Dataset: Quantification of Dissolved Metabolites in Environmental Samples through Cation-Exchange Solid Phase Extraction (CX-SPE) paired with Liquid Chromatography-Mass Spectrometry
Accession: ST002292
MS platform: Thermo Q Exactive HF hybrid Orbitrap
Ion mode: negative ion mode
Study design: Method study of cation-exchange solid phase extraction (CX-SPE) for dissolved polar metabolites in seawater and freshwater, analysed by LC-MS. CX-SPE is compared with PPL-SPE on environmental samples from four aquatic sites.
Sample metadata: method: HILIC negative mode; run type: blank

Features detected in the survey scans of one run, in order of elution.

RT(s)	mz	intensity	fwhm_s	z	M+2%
1041	141.000	1.2e5	14	-	-
1042	61.997	2.6e5	4	-	-
1043	251.105	4.8e4	14	-	-
1043	153.030	3.9e4	21	-	-
1044	217.976	4.6e4	12	-	-
1045	117.020	7.3e4	7	-	-
1045	61.017	5.5e4	5	-	-
1045	212.017	5.0e4	13	-	-
1047	360.889	4.7e4	88	-	-
1047	148.062	4.5e4	19	-	-
1049	61.997	2.4e5	5	-	-
1049	212.131	6.6e4	33	-	-
1049	125.899	6.5e4	23	-	-
1050	209.009	2.0e5	11	-	-
1051	119.024	1.6e5	35	-	-
1051	156.056	8.3e4	10	-	-
1051	191.093	8.3e4	15	-	-
1051	142.040	6.6e4	12	-	-
1051	237.089	5.8e4	32	-	-
1051	226.074	5.0e4	14	-	-
1051	207.088	4.9e4	14	-	-
1051	232.084	4.8e4	19	-	-
1051	147.056	4.7e4	95	-	-
1051	217.073	4.1e4	18	-	-
1051	240.089	4.1e4	71	-	-
1051	176.065	3.9e4	9	-	-
1051	133.040	1.1e5	25	-	-
1051	172.051	6.2e4	20	-	-
1051	242.105	4.0e4	23	-	-
1054	101.023	8.5e4	79	-	-
1055	61.027	5.8e4	11	-	-
1055	220.936	4.5e4	59	-	-
1056	61.001	2.4e5	6	-	-
1056	212.020	5.0e4	4	-	-
1057	198.954	9.0e4	229	-	-
1059	61.027	5.6e4	13	-	-
1060	178.933	3.9e4	33	-	-
1061	212.018	5.6e4	10	-	-
1062	320.896	7.3e4	29	-	-
1063	112.936	4.0e4	20	-	-
1064	131.043	3.9e4	27	-	-
1066	61.027	6.7e4	5	-	-
1067	141.000	1.3e5	52	-	-
1067	114.935	8.3e4	136	-	-
1067	137.054	4.6e4	17	-	-
1068	216.089	1.2e5	17	-	-
1068	61.017	9.9e4	12	-	-
1069	143.107	1.1e5	105	-	-
1069	212.131	6.1e4	14	-	-
1069	100.003	5.6e4	32	-	-
1070	61.997	2.5e5	8	-	-
1072	82.960	4.0e4	33	-	-
1073	169.051	7.9e4	4	-	-
1073	229.084	5.8e4	27	-	-
1073	61.036	4.8e4	65	-	-
1073	226.073	4.5e4	37	-	-
1077	170.027	4.3e4	39	-	-
1079	61.002	1.2e5	13	-	-
1079	212.017	6.3e4	27	-	-
1080	87.044	1.6e5	247	-	-
1080	212.132	6.1e4	40	-	-
1081	214.081	2.0e5	11	-	-
1081	187.062	1.7e5	33	-	-
1081	61.004	5.1e4	34	-	-
1081	156.041	4.0e4	45	-	-
1083	125.899	7.9e4	20	-	-
1085	61.027	6.3e4	21	-	-
1086	104.024	7.4e4	11	-	-
1086	212.131	6.5e4	12	-	-
1090	178.933	4.7e4	26	-	-
1094	157.011	6.1e4	84	-	-
1094	192.077	4.6e4	19	-	-
1096	61.002	2.0e5	6	-	-
1096	158.016	4.4e4	50	-	-
1097	114.019	1.2e5	47	-	-
1097	135.038	4.8e4	32	-	-
1097	242.105	3.9e4	50	-	-
1098	146.046	4.4e4	9	-	-
1098	168.041	4.4e4	38	-	-
1098	112.014	3.9e4	9	-	-
1101	212.019	6.3e4	15	-	-
1102	114.935	1.0e5	23	-	-
1102	246.100	4.0e4	26	-	-
1103	96.976	3.1e5	29	-	-
1103	61.996	2.3e5	11	-	-
1103	194.940	5.3e4	9	-	-
1103	227.123	4.5e4	46	-	-
1104	215.094	3.9e4	29	-	-
1104	220.084	3.9e4	29	-	-
1105	61.002	2.0e5	5	-	-
1106	196.976	6.7e4	9	-	-
1109	61.027	5.5e4	9	-	-
1115	61.009	4.5e4	7	-	-
1116	76.987	8.3e4	10	-	-
1116	117.045	5.1e4	30	-	-
1116	132.019	5.0e4	55	-	-
1117	124.051	3.0e5	18	-	-
1117	137.035	1.6e5	117	-	-
1117	69.008	1.5e5	20	-	-
1117	113.035	1.5e5	45	-	-
1117	76.003	1.0e5	14	-	-
1117	123.019	9.1e4	24	-	-
1117	79.029	8.2e4	13	-	-
1117	68.024	3.9e4	18	-	-
1118	212.017	5.7e4	17	-	-
1118	160.070	4.3e4	17	-	-
1119	116.933	4.6e4	20	-	-
1120	214.080	2.4e5	206	-	-
1120	230.068	4.3e4	9	-	-
1120	339.905	4.1e4	7	-	-
1120	220.084	4.0e4	16	-	-
1121	212.132	6.4e4	37	-	-
1122	96.019	4.0e4	16	-	-
1122	178.073	3.9e4	29	-	-
1123	61.017	7.9e4	23	-	-
1124	141.000	1.3e5	38	-	-
1124	114.935	7.3e4	18	-	-
1124	227.127	5.4e4	30	-	-
1124	115.050	4.6e4	52	-	-
1125	61.002	2.0e5	5	-	-
1125	114.019	1.4e5	51	-	-
1125	157.011	6.6e4	74	-	-
1125	122.024	4.5e4	50	-	-
1126	212.016	5.3e4	11	-	-
1130	94.004	1.1e5	19	-	-
1130	61.027	6.2e4	31	-	-
1133	61.036	4.5e4	16	-	-
1134	246.898	4.9e4	147	-	-
1138	96.019	4.6e4	14	-	-
1138	192.077	4.2e4	58	-	-
1138	136.014	3.9e4	16	-	-
1140	225.004	5.1e4	14	-	-
1141	147.056	4.0e4	28	-	-
1142	114.935	7.6e4	15	-	-
1144	220.084	4.4e4	26	-	-
1145	198.966	7.1e4	17	-	-
1147	189.041	4.9e4	18	-	-
1147	61.010	4.5e4	25	-	-
1148	212.015	4.5e4	12	-	-
1149	114.935	8.5e4	8	-	-
1150	205.997	4.2e4	20	-	-
1151	61.027	6.0e4	8	-	-
1153	132.039	4.7e4	44	-	-
1154	207.088	7.1e4	7	-	-
1154	182.057	4.4e4	46	-	-
1154	218.105	4.4e4	79	-	-
1155	125.899	5.7e4	12	-	-
1156	310.878	7.7e4	200	-	-
1156	152.082	3.9e4	41	-	-
1157	61.036	4.1e4	15	-	-
1158	61.002	1.3e5	3	-	-
1158	212.018	5.9e4	32	-	-
1159	61.003	6.2e4	13	-	-
1159	227.122	4.6e4	14	-	-
1160	114.935	6.8e4	6	-	-
1163	93.028	4.4e4	23	-	-
1166	93.008	2.4e5	99	-	-
1166	214.081	1.9e5	6	-	-
1166	84.044	4.2e4	70	-	-
1166	206.068	4.1e4	32	-	-
1167	124.051	2.8e5	15	-	-
1167	110.071	4.2e4	102	-	-
1167	190.081	4.0e4	9	-	-
1169	225.004	7.1e4	12	-	-
1170	240.089	4.9e4	24	-	-
1170	118.004	4.3e4	11	-	-
1170	186.067	4.0e4	24	-	-
1171	227.125	4.2e4	7	-	-
1171	123.067	4.1e4	92	-	-
1173	246.100	5.0e4	29	-	-
1173	230.068	4.0e4	49	-	-
1173	137.071	4.6e4	12	-	-
1173	164.057	4.5e4	43	-	-
1174	99.925	5.6e4	9	-	-
1176	149.046	2.3e5	72	-	-
1176	158.035	8.9e4	17	-	-
1176	61.036	5.2e4	23	-	-
1176	125.071	5.1e4	8	-	-
1176	135.038	5.1e4	63	-	-
1176	96.019	4.9e4	28	-	-
1176	139.062	4.2e4	15	-	-
1176	170.046	4.2e4	14	-	-
1176	127.014	4.0e4	29	-	-
1178	141.000	1.3e5	124	-	-
1178	129.091	9.2e4	377	-	-
1178	61.017	7.3e4	10	-	-
1178	61.027	5.5e4	27	-	-
1178	180.041	3.9e4	63	-	-
1179	212.133	5.4e4	14	-	-
1181	73.016	5.1e4	42	-	-
1182	214.081	2.2e5	17	-	-
1183	115.075	1.6e5	200	-	-
1184	204.989	3.0e5	14	2	-
1184	377.983	4.2e4	87	-	-
1185	61.996	3.1e5	34	-	-
1185	61.001	2.6e5	19	-	-
1185	91.021	1.2e5	567	-	-
1187	178.073	4.3e4	41	-	-
1188	61.027	7.0e4	33	-	-
1188	182.490	4.2e4	10	-	-
